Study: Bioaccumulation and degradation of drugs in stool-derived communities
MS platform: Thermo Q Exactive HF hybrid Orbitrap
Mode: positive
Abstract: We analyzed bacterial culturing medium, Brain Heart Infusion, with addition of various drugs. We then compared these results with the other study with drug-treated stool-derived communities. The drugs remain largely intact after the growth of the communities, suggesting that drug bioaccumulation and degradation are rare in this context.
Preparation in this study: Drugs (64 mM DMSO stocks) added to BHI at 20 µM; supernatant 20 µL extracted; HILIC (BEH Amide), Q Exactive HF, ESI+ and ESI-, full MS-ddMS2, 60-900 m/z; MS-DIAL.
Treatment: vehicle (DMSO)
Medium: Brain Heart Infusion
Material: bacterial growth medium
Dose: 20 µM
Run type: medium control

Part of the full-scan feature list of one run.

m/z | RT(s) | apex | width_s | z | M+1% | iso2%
263.1504 | 85 | 5.2e5 | 20 | - | - | -
435.2217 | 86 | 1.6e6 | 8 | 1 | 24 | -
150.0915 | 86 | 7.3e5 | 16 | - | - | -
207.1242 | 86 | 7.0e5 | 43 | - | - | -
125.0711 | 86 | 4.2e6 | 19 | - | - | -
413.2397 | 86 | 1.9e6 | 11 | 1 | 22 | -
246.1126 | 86 | 1.3e6 | 8 | 1 | 17 | -
193.1337 | 86 | 9.3e5 | 12 | - | - | -
142.0976 | 86 | 7.5e5 | 7 | - | - | -
430.2668 | 86 | 6.3e5 | 11 | 1 | 25 | -
445.1810 | 86 | 4.5e5 | 6 | - | - | -
213.1003 | 87 | 8.0e5 | 8 | - | - | -
127.0616 | 87 | 7.0e5 | 6 | - | - | -
128.0820 | 87 | 2.9e6 | 7 | 1 | 8 | -
215.1025 | 87 | 1.5e6 | 16 | - | - | -
110.0352 | 87 | 9.1e5 | 7 | - | - | -
240.0843 | 87 | 5.2e5 | 5 | - | - | -
417.1417 | 87 | 4.2e5 | 5 | - | - | -
195.0766 | 88 | 4.6e6 | 9 | 1 | 11 | -
206.0459 | 88 | 1.8e6 | 8 | - | - | -
312.0278 | 88 | 1.1e6 | 7 | - | - | -
222.0199 | 88 | 7.4e5 | 9 | - | - | -
384.3474 | 88 | 5.8e5 | 47 | - | - | -
390.2024 | 88 | 4.3e5 | 9 | - | - | -
218.1025 | 88 | 4.2e6 | 5 | - | - | -
200.0919 | 88 | 1.4e6 | 12 | 1 | 11 | -
225.1599 | 88 | 1.3e6 | 12 | - | - | -
248.1026 | 88 | 1.1e6 | 10 | 1 | 16 | -
395.1598 | 88 | 6.2e5 | 5 | - | - | -
222.0874 | 88 | 5.5e5 | 9 | - | - | -
299.0328 | 88 | 4.8e5 | 6 | - | - | -
61.0402 | 89 | 1.6e6 | 17 | - | - | -
127.0616 | 89 | 7.5e5 | 2 | - | - | -
307.1502 | 90 | 5.9e5 | 9 | - | - | -
186.0761 | 90 | 5.7e5 | 11 | - | - | -
219.1058 | 90 | 4.9e5 | 5 | - | - | -
244.1182 | 90 | 3.5e5 | 11 | - | - | -
104.1073 | 90 | 2.9e6 | 4 | - | - | -
312.1344 | 90 | 1.9e6 | 12 | - | - | -
178.0976 | 90 | 1.2e6 | 10 | - | - | -
267.0776 | 90 | 1.1e6 | 10 | - | - | -
572.3082 | 90 | 6.6e5 | 11 | - | - | -
565.5669 | 90 | 4.0e5 | 16 | - | - | -
127.0392 | 91 | 1.0e6 | 10 | - | - | -
218.0848 | 91 | 8.7e5 | 9 | - | - | -
202.1803 | 91 | 3.9e5 | 20 | - | - | -
61.0402 | 92 | 1.7e6 | 13 | - | - | -
181.0609 | 92 | 1.3e6 | 7 | - | - | -
104.1073 | 92 | 3.8e6 | 4 | 1 | 7 | -
142.1228 | 92 | 1.1e6 | 11 | - | - | -
229.1223 | 92 | 1.1e6 | 5 | - | - | -
558.2925 | 92 | 3.8e5 | 6 | - | - | -
154.0864 | 92 | 2.8e6 | 9 | 1 | 10 | -
118.1229 | 92 | 1.8e6 | 7 | - | - | -
181.0972 | 92 | 1.4e6 | 10 | 1 | 11 | -
426.1907 | 92 | 7.6e5 | 5 | - | - | -
120.0657 | 92 | 6.8e5 | 29 | - | - | -
338.3419 | 92 | 4.6e5 | 49 | - | - | -
154.0500 | 92 | 4.5e5 | 5 | - | - | -
151.1231 | 92 | 3.3e5 | 12 | - | - | -
130.0865 | 93 | 3.4e6 | 10 | 1 | 8 | -
267.1454 | 93 | 2.9e6 | 9 | 1 | 15 | -
290.1534 | 93 | 1.9e6 | 8 | 1 | 17 | -
154.0976 | 93 | 1.7e6 | 6 | 1 | 10 | -
130.1228 | 93 | 8.4e5 | 7 | - | - | -
287.1637 | 93 | 6.1e5 | 5 | - | - | -
134.0966 | 93 | 5.5e5 | 5 | - | - | -
183.0765 | 93 | 5.3e5 | 8 | - | - | -
61.2733 | 93 | 4.1e5 | 7 | - | - | -
256.1181 | 93 | 3.4e5 | 9 | - | - | -
428.1522 | 93 | 3.4e5 | 5 | - | - | -
230.0483 | 93 | 1.2e6 | 6 | - | - | -
248.1128 | 93 | 5.7e5 | 9 | - | - | -
191.0486 | 94 | 3.1e6 | 5 | 1 | 8 | -
121.0763 | 94 | 1.8e6 | 5 | - | - | -
145.0761 | 94 | 1.6e6 | 5 | - | - | -
332.2004 | 94 | 1.1e6 | 5 | 1 | 20 | -
366.1849 | 94 | 1.0e6 | 3 | - | - | -
305.1530 | 94 | 5.1e5 | 3 | - | - | -
224.9958 | 94 | 5.0e5 | 8 | - | - | -
230.1401 | 94 | 4.7e5 | 30 | - | - | -
71.0861 | 94 | 4.2e5 | 7 | - | - | -
228.1960 | 94 | 3.7e5 | 18 | - | - | -
273.1235 | 94 | 4.6e5 | 7 | - | - | -
269.1609 | 94 | 4.3e5 | 6 | - | - | -
235.1079 | 94 | 4.0e5 | 7 | - | - | -
94.0655 | 95 | 4.1e6 | 2 | 1 | 7 | -
225.1235 | 95 | 8.6e5 | 20 | - | - | -
138.0915 | 95 | 7.3e5 | 9 | - | - | -
316.1498 | 95 | 3.5e5 | 11 | - | - | -
319.1185 | 95 | 4.7e6 | 3 | 1 | 9 | 4
380.1500 | 95 | 1.6e6 | 3 | 1 | 17 | -
98.0968 | 95 | 1.4e6 | 7 | - | - | -
101.1077 | 95 | 1.1e6 | 6 | - | - | -
144.1020 | 95 | 7.2e5 | 12 | - | - | -
361.1732 | 95 | 6.4e5 | 3 | - | - | -
192.1497 | 95 | 4.0e5 | 7 | - | - | -
250.1287 | 95 | 3.7e5 | 9 | - | - | -
323.1242 | 95 | 3.6e5 | 7 | - | - | -
94.0655 | 96 | 4.6e6 | 3 | - | - | -
237.1598 | 96 | 1.4e6 | 9 | 1 | 17 | -
439.2554 | 96 | 4.8e5 | 12 | - | - | -
199.1443 | 96 | 3.6e5 | 8 | - | - | -
148.0969 | 96 | 3.3e6 | 9 | 1 | 7 | -
211.1078 | 96 | 1.9e6 | 4 | 1 | 10 | 14
257.1285 | 96 | 8.8e5 | 7 | - | - | -
259.1442 | 96 | 6.2e5 | 15 | - | - | -
373.2449 | 96 | 6.1e5 | 4 | - | - | -
383.1677 | 96 | 3.7e5 | 4 | - | - | -
645.3216 | 96 | 3.5e5 | 4 | - | - | -
417.0956 | 97 | 8.0e5 | 4 | - | - | -
239.1755 | 97 | 6.4e5 | 16 | - | - | -
228.1343 | 97 | 6.1e5 | 8 | - | - | -
215.9955 | 97 | 5.5e5 | 4 | - | - | -
204.0868 | 97 | 4.8e5 | 8 | - | - | -
350.1693 | 97 | 3.7e5 | 16 | - | - | -
423.1319 | 97 | 3.3e5 | 4 | - | - | -
463.2414 | 97 | 2.0e6 | 4 | 1 | 24 | -
195.1493 | 97 | 1.4e6 | 9 | - | - | -
277.0132 | 97 | 1.0e6 | 6 | - | - | -
135.6183 | 97 | 6.3e5 | 4 | - | - | -
185.0922 | 97 | 5.7e5 | 11 | - | - | -
288.1918 | 97 | 5.6e5 | 7 | - | - | -
236.1646 | 97 | 3.8e5 | 7 | - | - | -
345.2135 | 97 | 3.5e5 | 8 | - | - | -
310.1763 | 97 | 3.3e5 | 8 | - | - | -
623.3403 | 97 | 7.4e5 | 8 | - | - | -
155.1179 | 97 | 7.2e5 | 8 | - | - | -
374.1745 | 97 | 7.1e5 | 5 | - | - | -
592.2951 | 97 | 3.3e5 | 4 | - | - | -
141.1023 | 98 | 2.3e6 | 7 | - | - | -
140.0819 | 98 | 1.7e6 | 6 | - | - | -
570.3135 | 98 | 1.2e6 | 4 | 1 | 34 | -
227.1501 | 98 | 9.6e5 | 6 | - | - | -
209.1286 | 98 | 8.5e5 | 10 | - | - | -
232.1446 | 98 | 8.3e5 | 7 | 1 | 21 | -
271.1661 | 98 | 7.4e5 | 10 | - | - | -
343.0588 | 98 | 6.9e5 | 9 | - | - | -
136.5075 | 98 | 6.5e5 | 4 | - | - | -
539.1802 | 98 | 6.4e5 | 5 | - | - | -
384.0854 | 98 | 6.2e5 | 6 | - | - | -
379.1065 | 98 | 3.6e5 | 7 | - | - | -
60.0450 | 98 | 3.6e6 | 19 | - | - | -
195.1129 | 98 | 1.9e6 | 4 | - | - | -
315.1453 | 98 | 1.3e6 | 7 | - | - | -
507.2429 | 98 | 1.1e6 | 4 | 1 | 34 | -
119.0354 | 98 | 1.1e6 | 7 | - | - | -
338.0798 | 98 | 1.0e6 | 8 | - | - | -
265.1174 | 98 | 5.2e5 | 8 | - | - | -
352.1730 | 98 | 3.6e5 | 4 | - | - | -
781.3059 | 98 | 3.4e5 | 4 | - | - | -
449.2760 | 98 | 3.2e5 | 4 | - | - | -
136.0697 | 99 | 9.5e5 | 5 | - | - | -
60.7828 | 99 | 6.1e5 | 5 | - | - | -
60.7838 | 99 | 4.2e5 | 6 | - | - | -
364.2230 | 99 | 4.1e5 | 5 | - | - | -
117.0660 | 99 | 3.8e5 | 6 | - | - | -
169.0608 | 99 | 2.2e6 | 4 | - | - | -
197.1285 | 99 | 1.4e6 | 7 | - | - | -
284.1605 | 99 | 9.0e5 | 5 | - | - | -
99.0556 | 99 | 5.6e5 | 5 | - | - | -
287.0697 | 99 | 5.5e5 | 5 | - | - | -
146.0965 | 99 | 3.6e5 | 4 | - | - | -
168.1020 | 99 | 3.2e5 | 8 | - | - | -
293.1471 | 99 | 3.2e5 | 2 | - | - | -
186.0874 | 99 | 4.6e6 | 4 | 1 | 10 | -
354.1344 | 99 | 3.0e6 | 4 | 1 | 14 | -
212.1282 | 99 | 1.3e6 | 9 | - | - | -
428.2142 | 99 | 9.9e5 | 3 | 1 | 34 | -
227.1390 | 99 | 8.8e5 | 7 | - | - | -
113.1076 | 99 | 8.5e5 | 8 | - | - | -
360.2130 | 99 | 7.2e5 | 6 | - | - | -
340.1691 | 99 | 7.2e5 | 3 | - | - | -
235.9866 | 99 | 6.8e5 | 5 | - | - | -
281.0332 | 99 | 6.5e5 | 4 | - | - | -
103.0545 | 99 | 6.3e5 | 3 | - | - | -
158.0925 | 99 | 6.1e5 | 4 | - | - | -
376.1868 | 99 | 5.3e5 | 10 | - | - | -
538.3239 | 99 | 4.6e5 | 4 | - | - | -
189.1135 | 99 | 4.6e5 | 7 | - | - | -
148.0871 | 99 | 4.3e5 | 2 | - | - | -
302.1712 | 99 | 4.2e5 | 12 | - | - | -
176.1071 | 99 | 4.0e5 | 4 | - | - | -
86.0969 | 100 | 3.6e6 | 10 | - | - | -
97.0764 | 100 | 3.0e6 | 6 | - | - | -
155.0815 | 100 | 2.7e6 | 6 | - | - | -
258.1351 | 100 | 1.8e6 | 2 | - | - | -
136.0902 | 100 | 1.4e6 | 2 | - | - | -
165.1023 | 100 | 1.3e6 | 12 | - | - | -
171.1128 | 100 | 9.3e5 | 6 | - | - | -
264.1377 | 100 | 9.0e5 | 5 | - | - | -
241.0619 | 100 | 8.8e5 | 3 | - | - | -
285.1440 | 100 | 7.4e5 | 3 | - | - | -
115.0868 | 100 | 6.7e5 | 5 | - | - | -
340.0228 | 100 | 6.4e5 | 3 | - | - | -
253.1549 | 100 | 5.1e5 | 5 | - | - | -
457.2657 | 100 | 5.1e5 | 8 | - | - | -
221.1285 | 100 | 4.4e5 | 7 | - | - | -
461.2064 | 100 | 3.4e5 | 3 | - | - | -
207.1129 | 100 | 3.4e5 | 4 | - | - | -
379.1726 | 100 | 3.0e6 | 2 | 1 | 13 | -
229.1183 | 100 | 2.3e6 | 7 | 1 | 15 | -
345.0018 | 100 | 1.2e6 | 4 | - | - | -
275.1604 | 100 | 6.2e5 | 10 | - | - | -
541.1231 | 100 | 6.0e5 | 3 | - | - | -
257.1497 | 100 | 6.0e5 | 6 | - | - | -
211.0900 | 100 | 4.3e5 | 5 | - | - | -
130.0500 | 100 | 4.1e5 | 4 | - | - | -
536.3081 | 100 | 4.1e5 | 6 | - | - | -
355.1185 | 100 | 3.5e5 | 3 | - | - | -
168.0656 | 100 | 3.4e5 | 3 | - | - | -
159.0278 | 101 | 3.9e6 | 3 | 1 | 7 | -
273.0844 | 101 | 3.8e6 | 3 | 1 | 12 | -
175.0017 | 101 | 1.2e6 | 4 | - | - | -
216.1019 | 101 | 5.3e5 | 3 | - | - | -
175.1190 | 101 | 5.0e5 | 7 | - | - | -
377.1004 | 101 | 4.4e5 | 2 | - | - | -
322.1257 | 101 | 3.3e5 | 2 | - | - | -
278.1136 | 101 | 2.8e6 | 5 | - | - | -
113.0348 | 101 | 1.9e6 | 4 | - | - | -
128.0820 | 101 | 1.0e6 | 5 | - | - | -
245.0769 | 101 | 9.8e5 | 4 | - | - | -
295.0664 | 101 | 8.8e5 | 3 | - | - | -
415.1977 | 101 | 5.5e5 | 3 | - | - | -
119.0163 | 101 | 4.3e5 | 3 | - | - | -
484.0764 | 101 | 4.1e5 | 2 | - | - | -
192.1595 | 101 | 4.0e6 | 5 | 1 | 10 | -
111.0556 | 101 | 3.2e6 | 15 | - | - | -
102.1029 | 101 | 3.1e6 | 4 | - | - | -
138.0429 | 101 | 2.7e6 | 4 | - | - | -
213.1234 | 101 | 1.5e6 | 9 | 1 | 15 | -
182.1037 | 101 | 1.5e6 | 4 | - | - | -
236.9707 | 101 | 1.4e6 | 3 | - | - | -
217.1184 | 101 | 1.2e6 | 10 | - | - | -
225.1599 | 101 | 9.1e5 | 5 | - | - | -
170.0925 | 101 | 8.9e5 | 4 | - | - | -
107.0706 | 101 | 8.6e5 | 90 | - | - | -
267.1704 | 101 | 8.5e5 | 6 | - | - | -
277.9971 | 101 | 6.5e5 | 4 | - | - | -
274.2741 | 101 | 6.2e5 | 10 | - | - | -
188.1646 | 101 | 5.7e5 | 8 | - | - | -
89.0601 | 101 | 4.8e5 | 65 | - | - | -
156.0850 | 101 | 3.9e5 | 4 | - | - | -
193.1444 | 101 | 3.4e5 | 2 | - | - | -
435.0350 | 101 | 3.3e5 | 2 | - | - | -
144.0808 | 102 | 2.2e6 | 3 | - | - | -
486.1771 | 102 | 1.0e6 | 2 | - | - | -
179.1180 | 102 | 8.6e5 | 23 | - | - | -
282.1546 | 102 | 7.0e5 | 3 | - | - | -
259.0791 | 102 | 7.0e5 | 3 | - | - | -
297.1457 | 102 | 5.5e5 | 2 | - | - | -
260.1857 | 102 | 4.6e5 | 4 | - | - | -
451.1606 | 102 | 4.1e5 | 2 | - | - | -
120.0558 | 102 | 2.9e6 | 5 | 1 | 11 | -
254.1235 | 102 | 1.9e6 | 5 | - | - | -
118.1229 | 102 | 1.8e6 | 5 | - | - | -
302.1137 | 102 | 9.3e5 | 4 | - | - | -
161.1074 | 102 | 8.7e5 | 5 | - | - | -
237.0969 | 102 | 5.6e5 | 5 | - | - | -
566.0930 | 102 | 5.5e5 | 2 | - | - | -
301.1548 | 102 | 5.0e5 | 3 | - | - | -
239.1392 | 102 | 3.5e5 | 4 | - | - | -
101.0343 | 102 | 3.4e5 | 2 | - | - | -
146.0713 | 103 | 3.4e6 | 5 | - | - | -
116.1435 | 103 | 2.5e6 | 18 | - | - | -
284.1396 | 103 | 2.1e6 | 6 | - | - | -
458.0622 | 103 | 1.2e6 | 2 | - | - | -
163.0603 | 103 | 5.5e5 | 3 | - | - | -
185.1286 | 103 | 5.2e5 | 5 | - | - | -
87.0921 | 103 | 5.1e5 | 4 | - | - | -
346.1873 | 103 | 4.7e5 | 3 | - | - | -
152.0707 | 103 | 4.7e5 | 3 | - | - | -
133.0610 | 103 | 4.5e5 | 2 | - | - | -
95.0495 | 103 | 4.5e5 | 4 | - | - | -
212.1182 | 103 | 3.3e5 | 2 | - | - | -
67.0264 | 103 | 3.6e6 | 5 | - | - | -
269.3382 | 103 | 9.0e5 | 4 | - | - | -
266.8784 | 103 | 8.4e5 | 4 | - | - | -
319.1616 | 103 | 5.9e5 | 2 | - | - | -
92.0373 | 103 | 5.5e5 | 3 | - | - | -
110.5220 | 103 | 5.0e5 | 4 | - | - | -
279.1168 | 103 | 4.1e5 | 4 | - | - | -
134.0714 | 103 | 3.5e5 | 5 | - | - | -
219.0857 | 103 | 3.3e5 | 2 | - | - | -
114.0875 | 103 | 3.4e6 | 2 | - | - | -
136.0757 | 103 | 1.3e6 | 4 | - | - | -
124.0758 | 103 | 8.3e5 | 3 | - | - | -
324.2283 | 103 | 4.1e5 | 5 | - | - | -
363.0500 | 104 | 2.1e6 | 6 | - | - | -
160.1080 | 104 | 1.8e6 | 4 | - | - | -
350.1559 | 104 | 1.2e6 | 4 | - | - | -
163.0867 | 104 | 7.0e5 | 4 | - | - | -
128.1072 | 104 | 3.0e6 | 5 | - | - | -
313.1619 | 104 | 9.3e5 | 4 | - | - | -
144.1132 | 104 | 6.5e5 | 6 | - | - | -
368.0289 | 105 | 3.0e6 | 5 | - | - | -
522.1031 | 105 | 1.9e6 | 4 | - | - | -
213.0870 | 105 | 1.3e6 | 3 | - | - | -
589.1201 | 105 | 1.3e6 | 4 | - | - | -
268.1309 | 105 | 1.2e6 | 4 | - | - | -
467.1999 | 105 | 9.4e5 | 4 | - | - | -
296.0329 | 105 | 8.8e5 | 6 | - | - | -
635.1614 | 105 | 8.4e5 | 2 | - | - | -
245.1285 | 105 | 7.7e5 | 7 | - | - | -
67.2761 | 105 | 6.2e5 | 5 | - | - | -
251.1757 | 105 | 5.6e5 | 3 | - | - | -
67.2772 | 105 | 4.9e5 | 3 | - | - | -
83.0608 | 105 | 4.7e6 | 6 | - | - | -
230.1441 | 105 | 4.3e6 | 3 | - | - | -
435.0822 | 105 | 2.1e6 | 3 | 1 | 21 | -
100.1124 | 105 | 2.0e6 | 6 | - | - | -
201.0871 | 105 | 1.6e6 | 3 | - | - | -
113.7256 | 105 | 1.5e6 | 2 | - | - | -
268.1262 | 105 | 1.4e6 | 6 | - | - | -
229.0972 | 105 | 1.3e6 | 6 | - | - | -
186.1239 | 105 | 8.9e5 | 4 | - | - | -
271.1121 | 105 | 6.6e5 | 4 | - | - | -
413.2395 | 105 | 5.9e5 | 3 | - | - | -
206.7218 | 105 | 4.1e5 | 3 | - | - | -
440.1087 | 105 | 1.2e6 | 2 | - | - | -
195.1606 | 105 | 1.0e6 | 3 | - | - | -
89.5072 | 105 | 6.5e5 | 7 | - | - | -
309.2285 | 105 | 4.9e5 | 3 | - | - | -
193.0643 | 105 | 4.6e5 | 4 | - | - | -
127.0868 | 106 | 1.0e6 | 3 | - | - | -
110.0203 | 106 | 3.5e6 | 17 | - | - | -
98.5124 | 106 | 2.2e6 | 14 | - | - | -
136.0482 | 106 | 1.1e6 | 4 | - | - | -
213.9910 | 106 | 6.9e5 | 3 | - | - | -
269.1862 | 107 | 9.6e5 | 6 | - | - | -
115.1230 | 107 | 5.3e5 | 3 | - | - | -
168.1214 | 107 | 4.7e5 | 3 | - | - | -
102.0917 | 107 | 2.9e6 | 5 | - | - | -
261.1448 | 107 | 1.1e6 | 4 | - | - | -
170.1289 | 107 | 7.3e5 | 3 | - | - | -
89.0424 | 107 | 3.8e6 | 3 | - | - | -
106.0689 | 107 | 2.8e6 | 4 | - | - | -
83.0608 | 107 | 1.8e6 | 2 | - | - | -
292.1292 | 107 | 9.0e5 | 3 | - | - | -
104.0984 | 108 | 2.6e6 | 2 | - | - | -
103.8085 | 108 | 1.1e6 | 4 | - | - | -
148.1141 | 108 | 6.5e5 | 4 | - | - | -
312.1919 | 108 | 2.2e6 | 3 | - | - | -
158.0272 | 108 | 1.3e6 | 25 | - | - | -
104.4075 | 108 | 1.1e6 | 3 | - | - | -
141.0006 | 108 | 1.0e6 | 24 | - | - | -
112.0871 | 108 | 1.1e6 | 4 | - | - | -
104.4055 | 109 | 4.7e6 | 3 | - | - | -
103.8103 | 109 | 4.4e6 | 2 | 3 | 23 | -
207.2068 | 109 | 3.7e6 | 2 | - | - | -
81.0340 | 109 | 2.7e6 | 4 | - | - | -
60.0814 | 109 | 2.1e6 | 4 | - | - | -
186.9810 | 109 | 9.1e5 | 8 | - | - | -
175.1192 | 109 | 6.8e5 | 11 | - | - | -
188.1282 | 110 | 4.2e6 | 6 | - | - | -
251.1756 | 110 | 1.7e6 | 4 | - | - | -
142.1228 | 110 | 1.2e6 | 9 | - | - | -
247.1192 | 110 | 1.0e6 | 4 | - | - | -
97.9691 | 110 | 9.6e5 | 10 | - | - | -
168.0961 | 110 | 8.1e5 | 4 | - | - | -
273.1447 | 110 | 7.5e5 | 3 | - | - | -
92.0372 | 110 | 6.1e5 | 5 | - | - | -
72.0813 | 110 | 3.9e6 | 3 | - | - | -
328.9156 | 110 | 6.9e5 | 7 | - | - | -
330.0382 | 110 | 5.1e5 | 3 | - | - | -
189.0871 | 110 | 4.5e5 | 2 | - | - | -
156.1020 | 111 | 1.3e6 | 2 | - | - | -
187.0866 | 111 | 1.0e6 | 2 | - | - | -
147.1129 | 111 | 6.1e5 | 8 | - | - | -
85.0765 | 111 | 3.3e6 | 3 | - | - | -
186.0762 | 111 | 2.5e6 | 3 | - | - | -
285.1598 | 111 | 1.1e6 | 2 | - | - | -
390.1762 | 111 | 8.7e5 | 3 | - | - | -
311.1062 | 111 | 6.0e5 | 3 | - | - | -
485.3086 | 111 | 5.7e5 | 2 | - | - | -
98.0716 | 111 | 4.1e5 | 4 | - | - | -
97.0764 | 111 | 4.0e5 | 9 | - | - | -
331.1503 | 111 | 3.8e5 | 2 | - | - | -
156.0769 | 112 | 4.4e6 | 3 | - | - | -
230.1025 | 112 | 4.1e6 | 5 | 1 | 15 | -
747.3716 | 112 | 3.0e6 | 4 | 1 | 47 | -
214.1187 | 112 | 2.7e6 | 3 | - | - | -
216.0856 | 112 | 2.1e6 | 50 | - | - | -
180.1019 | 112 | 1.8e6 | 2 | - | - | -
208.1810 | 112 | 1.5e6 | 2 | - | - | -
469.2663 | 112 | 7.2e5 | 4 | - | - | -
146.9804 | 112 | 5.3e5 | 9 | - | - | -
243.1453 | 112 | 5.1e5 | 4 | - | - | -
510.2925 | 112 | 5.0e5 | 4 | - | - | -
247.1444 | 112 | 4.9e5 | 2 | - | - | -
235.1443 | 112 | 4.3e5 | 3 | - | - | -
299.1756 | 112 | 4.0e5 | 2 | - | - | -
609.3610 | 112 | 3.8e5 | 2 | - | - | -
769.3528 | 112 | 3.5e5 | 3 | - | - | -
276.1710 | 112 | 3.4e5 | 2 | - | - | -
208.1445 | 112 | 3.3e5 | 2 | - | - | -
158.0926 | 112 | 1.9e6 | 2 | - | - | -
272.1283 | 112 | 7.7e5 | 2 | - | - | -
487.2767 | 112 | 6.4e5 | 3 | - | - | -
221.1285 | 112 | 5.8e5 | 4 | - | - | -
